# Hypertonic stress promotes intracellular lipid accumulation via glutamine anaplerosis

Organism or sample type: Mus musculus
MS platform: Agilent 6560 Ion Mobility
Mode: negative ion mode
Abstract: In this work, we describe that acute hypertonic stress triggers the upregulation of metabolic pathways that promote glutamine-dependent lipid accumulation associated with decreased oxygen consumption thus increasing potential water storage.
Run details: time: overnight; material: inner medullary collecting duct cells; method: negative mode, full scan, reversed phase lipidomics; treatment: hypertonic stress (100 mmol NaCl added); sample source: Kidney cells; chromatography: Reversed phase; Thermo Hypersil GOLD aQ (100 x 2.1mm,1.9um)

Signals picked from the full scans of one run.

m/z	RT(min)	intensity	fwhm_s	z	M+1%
373.1864	18.02	8.8e3	18	-	-
357.1906	18.02	8.6e3	10	-	-
595.4113	18.02	8.0e3	9	-	-
243.1233	18.02	7.8e3	15	-	-
703.7333	18.04	1.5e4	30	1	57
127.0399	18.04	9.5e3	14	-	-
264.9912	18.06	1.2e4	24	-	-
1073.0682	18.06	1.0e4	384	-	-
431.2280	18.06	8.2e3	17	-	-
553.0263	18.07	1.3e4	450	-	-
326.9995	18.07	1.1e4	7	-	-
273.0071	18.07	1.0e4	6	-	-
111.0450	18.07	8.7e3	33	-	-
1163.0772	18.07	8.4e3	290	-	-
369.1929	18.07	8.1e3	15	-	-
944.9408	18.11	2.1e4	149	-	-
1144.9269	18.11	1.3e4	276	-	-
947.0598	18.11	1.1e4	441	-	-
489.2724	18.11	7.9e3	23	-	-
1205.0828	18.11	7.8e3	18	-	-
551.0266	18.12	1.6e4	446	-	-
315.0093	18.12	1.2e4	12	-	-
955.0611	18.12	1.1e4	448	-	-
369.0340	18.12	9.7e3	7	-	-
1129.0760	18.12	9.5e3	378	-	-
1195.0811	18.12	8.1e3	41	-	-
477.0204	18.14	1.5e4	184	-	-
474.2855	18.14	1.4e4	147	-	-
765.0452	18.14	1.4e4	449	-	-
304.9979	18.14	1.3e4	14	-	-
885.0554	18.14	1.3e4	501	-	-
911.0579	18.14	1.2e4	450	-	-
943.0600	18.14	1.1e4	441	-	-
272.9967	18.14	1.1e4	7	-	-
265.0093	18.14	8.5e3	24	-	-
1477.0011	18.14	8.2e3	8	-	-
401.0103	18.16	1.9e4	212	-	-
511.0237	18.16	1.5e4	445	-	-
457.0171	18.16	1.5e4	106	-	-
214.9972	18.16	1.0e4	7	-	-
794.9519	18.16	9.1e3	21	-	-
773.0452	18.17	1.4e4	446	-	-
621.0337	18.17	1.4e4	445	-	-
803.0484	18.17	1.3e4	447	-	-
963.0621	18.17	1.1e4	445	-	-
1075.0680	18.17	1.0e4	389	-	-
273.0145	18.17	1.0e4	7	-	-
1199.0868	18.17	7.7e3	13	-	-
369.0075	18.19	1.5e4	10	-	-
723.0410	18.19	1.4e4	445	-	-
937.0593	18.19	1.1e4	440	-	-
220.9850	18.19	1.1e4	282	-	-
311.0021	18.19	1.0e4	16	-	-
1057.0679	18.19	1.0e4	420	-	-
1183.0809	18.19	8.4e3	216	-	-
1475.9933	18.19	8.2e3	9	-	-
459.2280	18.19	7.6e3	9	-	-
1449.9770	18.21	2.2e4	22	1	82
757.0442	18.21	1.4e4	442	-	-
705.0402	18.21	1.4e4	451	-	-
1044.9341	18.21	1.3e4	278	-	-
325.0046	18.21	1.3e4	15	-	-
635.0344	18.21	1.3e4	452	-	-
1244.9203	18.21	1.2e4	273	-	-
1294.9169	18.21	1.1e4	165	-	-
1480.0319	18.21	9.8e3	14	1	89
1101.0722	18.21	9.6e3	368	-	-
413.0124	18.22	1.7e4	449	-	-
565.0271	18.22	1.7e4	445	-	-
567.0256	18.22	1.5e4	451	-	-
607.0326	18.22	1.4e4	445	-	-
747.0436	18.22	1.4e4	452	-	-
521.0233	18.22	1.3e4	285	-	-
989.0630	18.22	1.1e4	439	-	-
987.0618	18.22	1.1e4	430	-	-
1161.0772	18.22	8.4e3	281	-	-
1179.0809	18.22	7.6e3	7	-	-
851.0524	18.24	1.3e4	450	-	-
907.0576	18.24	1.2e4	448	-	-
873.0535	18.24	1.2e4	397	-	-
714.0102	18.24	1.1e4	8	-	-
1067.0699	18.24	1.0e4	394	-	-
1423.9606	18.24	9.8e3	23	1	90
1051.0684	18.24	9.8e3	391	-	-
1097.0731	18.24	9.2e3	365	-	-
1173.0802	18.24	9.0e3	113	-	-
627.0321	18.26	1.5e4	451	-	-
865.0539	18.26	1.3e4	452	-	-
713.4947	18.26	1.1e4	24	-	-
929.0585	18.26	1.1e4	441	-	-
255.0066	18.26	1.1e4	10	-	-
260.9980	18.26	1.0e4	35	-	-
1113.0748	18.26	9.4e3	378	-	-
1207.0823	18.26	7.6e3	13	-	-
254.9928	18.27	1.5e4	12	-	-
703.0411	18.27	1.4e4	451	-	-
735.0438	18.27	1.3e4	449	-	-
831.0509	18.27	1.2e4	451	-	-
251.0021	18.27	1.1e4	22	-	-
549.0238	18.29	1.5e4	448	-	-
254.9878	18.29	1.5e4	63	-	-
743.0427	18.29	1.4e4	450	-	-
603.0313	18.29	1.3e4	451	-	-
727.0396	18.31	1.4e4	447	-	-
895.0558	18.31	1.3e4	449	-	-
305.0203	18.31	1.0e4	12	-	-
214.9943	18.31	8.4e3	9	-	-
657.0370	18.32	1.4e4	444	-	-
867.0543	18.32	1.3e4	440	-	-
1071.0708	18.32	1.0e4	392	-	-
407.0107	18.34	1.4e4	292	-	-
869.0540	18.34	1.3e4	449	-	-
945.0592	18.34	1.1e4	439	-	-
1011.0655	18.34	1.0e4	423	-	-
1055.0710	18.34	9.6e3	384	-	-
242.9912	18.36	1.6e4	83	-	-
264.9919	18.36	1.4e4	12	-	-
729.0416	18.36	1.3e4	452	-	-
265.0083	18.36	9.3e3	10	-	-
1185.0844	18.36	7.8e3	45	-	-
244.9854	18.37	1.6e4	10	-	-
717.0421	18.37	1.3e4	450	-	-
266.9882	18.37	1.2e4	6	-	-
252.9907	18.37	1.1e4	110	-	-
233.0039	18.39	9.9e3	67	-	-
1031.0641	18.41	1.0e4	434	-	-
317.1601	18.41	8.9e3	15	-	-
336.9994	18.42	1.5e4	17	-	-
1375.9630	18.42	1.3e4	28	1	85
979.0632	18.42	1.1e4	443	-	-
1093.0711	18.42	1.0e4	379	-	-
717.7470	18.42	9.7e3	25	-	-
691.0381	18.44	1.4e4	449	-	-
459.0180	18.44	1.4e4	447	-	-
273.0085	18.44	1.3e4	36	-	-
229.0076	18.44	9.1e3	272	-	-
409.0113	18.46	1.3e4	193	-	-
280.9996	18.47	1.8e4	299	-	-
685.0395	18.47	1.4e4	443	-	-
897.0563	18.47	1.2e4	452	-	-
337.0276	18.47	1.1e4	17	-	-
927.9489	18.47	1.0e4	26	-	-
381.0081	18.49	1.6e4	296	-	-
216.9922	18.49	1.1e4	58	-	-
1091.0700	18.49	1.0e4	388	-	-
1123.0744	18.49	8.6e3	308	-	-
254.9934	18.51	1.5e4	5	-	-
1094.9301	18.51	1.4e4	277	-	-
713.0387	18.51	1.3e4	290	-	-
305.0203	18.52	1.2e4	9	-	-
1442.0152	18.52	1.0e4	19	1	93
1025.0669	18.52	1.0e4	395	-	-
232.9855	18.52	8.3e3	25	-	-
1153.0789	18.52	8.3e3	65	-	-
166.9937	18.52	8.2e3	6	-	-
539.0253	18.54	1.4e4	450	-	-
304.9973	18.54	1.4e4	8	-	-
673.0371	18.56	1.4e4	449	-	-
244.9849	18.56	1.3e4	6	-	-
347.0074	18.56	1.3e4	222	-	-
389.0098	18.57	1.6e4	452	-	-
611.0317	18.57	1.6e4	307	-	-
1177.0797	18.57	8.1e3	61	-	-
201.1130	18.57	8.0e3	11	-	-
973.0612	18.59	1.1e4	439	-	-
643.0349	18.61	1.6e4	449	-	-
264.9961	18.61	1.4e4	10	-	-
283.0042	18.61	1.3e4	171	-	-
270.9996	18.61	1.1e4	11	-	-
417.0134	18.62	1.7e4	444	-	-
441.0126	18.62	1.5e4	203	-	-
303.0047	18.62	1.3e4	18	-	-
243.0046	18.62	1.0e4	8	-	-
1203.0840	18.62	7.7e3	24	-	-
305.0071	18.66	1.3e4	9	-	-
335.0066	18.67	1.5e4	157	-	-
779.0463	18.67	1.4e4	453	-	-
241.0069	18.67	1.3e4	25	-	-
893.0563	18.67	1.2e4	447	-	-
1081.0707	18.67	9.7e3	386	-	-
271.0174	18.67	8.8e3	11	-	-
253.0090	18.67	7.8e3	6	-	-
1215.0874	18.67	7.6e3	66	-	-
531.0214	18.69	1.5e4	317	-	-
292.9983	18.69	1.2e4	107	-	-
409.0138	18.69	1.1e4	10	-	-
467.0169	18.70	1.6e4	349	-	-
581.0260	18.70	1.5e4	301	-	-
371.0103	18.70	1.5e4	258	-	-
260.9984	18.70	1.1e4	11	-	-
537.0226	18.72	1.7e4	445	-	-
273.0155	18.72	1.3e4	9	-	-
935.0593	18.72	1.2e4	440	-	-
589.0310	18.74	1.4e4	436	-	-
915.0575	18.74	1.2e4	446	-	-
1083.0712	18.74	9.7e3	362	-	-
1105.0716	18.74	8.8e3	384	-	-
178.9944	18.74	8.0e3	38	-	-
254.9933	18.75	1.4e4	9	-	-
222.9992	18.75	9.7e3	64	-	-
481.0182	18.77	1.5e4	291	-	-
337.0084	18.77	1.4e4	15	-	-
272.9961	18.77	1.1e4	9	-	-
1019.0653	18.77	1.0e4	394	-	-
313.2378	18.77	8.8e3	19	-	-
1189.0827	18.77	8.5e3	60	-	-
447.0185	18.79	1.7e4	444	-	-
439.0145	18.79	1.4e4	249	-	-
585.0287	18.79	1.3e4	449	-	-
967.0617	18.79	1.1e4	436	-	-
207.0044	18.79	8.1e3	11	-	-
170.9877	18.79	8.0e3	23	-	-
577.0280	18.80	1.4e4	450	-	-
787.0466	18.80	1.4e4	450	-	-
827.0501	18.80	1.3e4	450	-	-
819.0495	18.80	1.3e4	441	-	-
257.1387	18.80	9.4e3	21	-	-
232.9849	18.80	7.6e3	5	-	-
465.0184	18.82	1.8e4	443	-	-
505.0189	18.82	1.7e4	449	-	-
715.0395	18.82	1.5e4	315	-	-
263.0027	18.82	1.4e4	106	-	-
245.0019	18.82	1.3e4	16	-	-
295.0014	18.82	1.3e4	49	-	-
271.0034	18.82	1.2e4	24	-	-
373.1864	18.82	8.6e3	39	-	-
1221.0844	18.82	7.6e3	14	-	-
449.0166	18.84	1.5e4	446	-	-
675.0375	18.84	1.4e4	453	-	-
721.0422	18.84	1.4e4	447	-	-
699.0395	18.84	1.4e4	447	-	-
649.0343	18.84	1.4e4	387	-	-
905.0557	18.84	1.2e4	258	-	-
111.0450	18.84	1.1e4	126	-	-
1194.9235	18.84	1.1e4	275	-	-
251.0100	18.84	1.1e4	9	-	-
1033.0652	18.84	1.0e4	395	-	-
244.9855	18.85	1.4e4	16	-	-
329.0053	18.85	1.4e4	425	-	-
709.0388	18.85	1.4e4	447	-	-
821.0497	18.85	1.3e4	452	-	-
795.0465	18.85	1.3e4	455	-	-
266.9988	18.85	1.2e4	25	-	-
1167.0789	18.85	8.1e3	253	-	-
745.7799	18.85	8.0e3	25	-	-
369.0032	18.87	1.9e4	38	-	-
419.0145	18.87	1.6e4	345	-	-
583.0295	18.87	1.6e4	416	-	-
247.0002	18.87	1.4e4	443	-	-
254.9882	18.87	1.4e4	21	-	-
777.0451	18.87	1.2e4	450	-	-
327.0019	18.87	1.2e4	41	-	-
279.0021	18.87	1.2e4	310	-	-
985.0624	18.87	1.1e4	436	-	-
1003.0632	18.87	1.1e4	423	-	-
415.0151	18.89	1.8e4	446	-	-
533.0242	18.89	1.5e4	448	-	-
493.0217	18.89	1.5e4	452	-	-
244.9973	18.89	1.3e4	24	-	-
233.0037	18.89	9.5e3	26	-	-
387.2019	18.89	8.0e3	62	-	-
1432.0200	18.90	1.8e4	29	1	40
793.0471	18.90	1.3e4	449	-	-
941.0605	18.90	1.1e4	435	-	-
219.0038	18.90	1.1e4	61	-	-
251.0027	18.90	9.8e3	14	-	-
264.9911	18.92	1.4e4	50	-	-
811.0494	18.92	1.4e4	448	-	-
303.0016	18.92	1.2e4	19	-	-
243.1232	18.92	7.6e3	12	-	-
489.2711	18.92	7.5e3	12	-	-
529.0251	18.94	1.8e4	444	-	-
629.0324	18.94	1.6e4	448	-	-
477.0201	18.94	1.5e4	273	-	-
313.0059	18.94	1.5e4	445	-	-
575.0292	18.94	1.5e4	451	-	-
393.0101	18.94	1.4e4	450	-	-
833.0512	18.94	1.4e4	435	-	-
1197.0801	18.94	7.8e3	7	-	-
459.2272	18.94	7.6e3	11	-	-
759.0432	18.95	1.4e4	435	-	-
260.9978	18.95	1.0e4	33	-	-
401.0404	18.95	9.9e3	7	-	-
1077.0692	18.95	9.5e3	382	-	-
369.0078	18.97	1.5e4	13	-	-
697.0393	18.97	1.4e4	457	-	-
857.0525	18.97	1.3e4	427	-	-
155.0712	18.97	1.2e4	345	-	-
331.0028	18.99	1.6e4	292	-	-
292.9993	18.99	1.2e4	50	-	-
849.0532	18.99	1.2e4	456	-	-
228.9910	18.99	1.1e4	294	-	-
257.1754	18.99	8.5e3	8	-	-
1165.0781	18.99	8.2e3	275	-	-
317.0036	19.00	1.5e4	257	-	-
1045.0645	19.00	1.0e4	395	-	-
547.0252	19.02	1.7e4	440	-	-
336.9998	19.02	1.3e4	8	-	-
1179.0780	19.02	7.6e3	13	-	-
429.0189	19.04	1.3e4	12	-	-
543.0270	19.05	1.4e4	448	-	-
305.0205	19.05	1.3e4	23	-	-
1041.0684	19.05	1.0e4	399	-	-
369.0033	19.07	1.8e4	24	-	-
325.0016	19.07	1.5e4	300	-	-
254.9886	19.07	1.4e4	10	-	-
369.0340	19.07	1.1e4	31	-	-
1009.0658	19.07	1.1e4	385	-	-
497.0219	19.09	1.7e4	446	-	-
693.0383	19.09	1.5e4	440	-	-
273.0092	19.09	1.3e4	13	-	-
931.0585	19.09	1.1e4	404	-	-
294.9962	19.09	1.1e4	6	-	-
201.1129	19.09	9.2e3	121	-	-
1425.9786	19.09	8.3e3	29	-	-
471.0172	19.10	1.5e4	444	-	-
266.9880	19.10	1.2e4	10	-	-
267.0061	19.10	1.1e4	10	-	-
1111.0743	19.10	8.8e3	327	-	-
166.9944	19.10	7.8e3	8	-	-
365.0120	19.12	1.4e4	440	-	-
282.9992	19.12	1.2e4	12	-	-
283.0165	19.12	9.5e3	5	-	-
303.0036	19.14	1.3e4	29	-	-
513.0222	19.15	1.5e4	448	-	-
304.9972	19.15	1.4e4	23	-	-
809.0482	19.15	1.3e4	450	-	-
295.0017	19.15	1.2e4	55	-	-
232.9851	19.15	8.2e3	20	-	-
337.0087	19.17	1.4e4	8	-	-
299.0124	19.19	1.1e4	9	-	-
257.1387	19.19	8.0e3	10	-	-
317.1603	19.19	7.8e3	33	-	-
1174.0486	19.20	9.3e3	7	-	-
299.1497	19.20	8.1e3	10	-	-
269.0009	19.22	1.8e4	289	-	-
421.0133	19.22	1.6e4	443	-	-
218.9971	19.22	1.1e4	6	-	-
216.9915	19.22	1.0e4	51	-	-
1085.0720	19.22	1.0e4	385	-	-
1175.0727	19.22	9.7e3	30	-	-
270.9985	19.22	9.5e3	12	-	-
1171.0812	19.22	8.2e3	185	-	-
671.0382	19.24	1.4e4	449	-	-
835.0515	19.24	1.3e4	494	-	-
244.9958	19.27	1.4e4	24	-	-
257.1750	19.27	8.4e3	11	-	-
241.0066	19.29	1.4e4	38	-	-
1005.0649	19.29	1.0e4	438	-	-
331.0043	19.30	1.4e4	10	-	-
262.9936	19.30	1.1e4	9	-	-
267.0048	19.30	1.1e4	11	-	-
503.0206	19.32	1.4e4	448	-	-
273.0129	19.32	1.3e4	15	-	-
265.0086	19.32	1.1e4	50	-	-
242.9874	19.34	1.2e4	8	-	-
315.0066	19.35	1.3e4	69	-	-
1059.0669	19.35	9.5e3	394	-	-
299.0007	19.37	1.6e4	122	-	-
349.0063	19.37	1.4e4	143	-	-
367.0122	19.37	1.2e4	14	-	-
271.0055	19.37	1.2e4	10	-	-
206.9883	19.37	8.1e3	6	-	-
204.9910	19.38	1.8e4	297	-	-
369.0013	19.38	1.5e4	6	-	-
591.0305	19.38	1.4e4	449	-	-
305.0061	19.38	1.2e4	9	-	-
255.0046	19.38	1.1e4	7	-	-
596.5259	19.38	1.0e4	8	-	-
301.0046	19.40	1.7e4	447	-	-
254.9883	19.40	1.5e4	39	-	-
397.0133	19.40	1.5e4	351	-	-
337.0062	19.40	1.4e4	12	-	-
282.9989	19.40	1.2e4	10	-	-
933.0589	19.40	1.1e4	456	-	-
1137.0759	19.40	8.4e3	340	-	-
271.0173	19.40	8.2e3	20	-	-
557.0276	19.42	1.4e4	399	-	-
299.1494	19.42	7.7e3	40	-	-
264.9947	19.43	1.5e4	7	-	-
457.0166	19.43	1.4e4	212	-	-
336.9994	19.43	1.3e4	8	-	-
669.0363	19.43	1.3e4	450	-	-
270.9993	19.43	1.1e4	20	-	-
313.2376	19.43	8.9e3	30	-	-
241.0068	19.45	1.5e4	44	-	-
207.0047	19.45	8.3e3	56	-	-
239.0059	19.45	7.6e3	13	-	-
487.0199	19.47	1.9e4	444	-	-
286.9990	19.47	1.8e4	108	-	-
601.0303	19.47	1.7e4	446	-	-
236.9971	19.47	1.7e4	399	-	-
323.0101	19.48	2.2e4	401	-	-
463.0175	19.48	1.5e4	354	-	-
245.0008	19.48	1.4e4	12	-	-
737.0430	19.48	1.4e4	448	-	-
232.9851	19.48	8.7e3	61	-	-
431.2283	19.48	7.8e3	33	-	-
1185.0829	19.48	7.6e3	71	-	-
807.0482	19.50	1.4e4	450	-	-
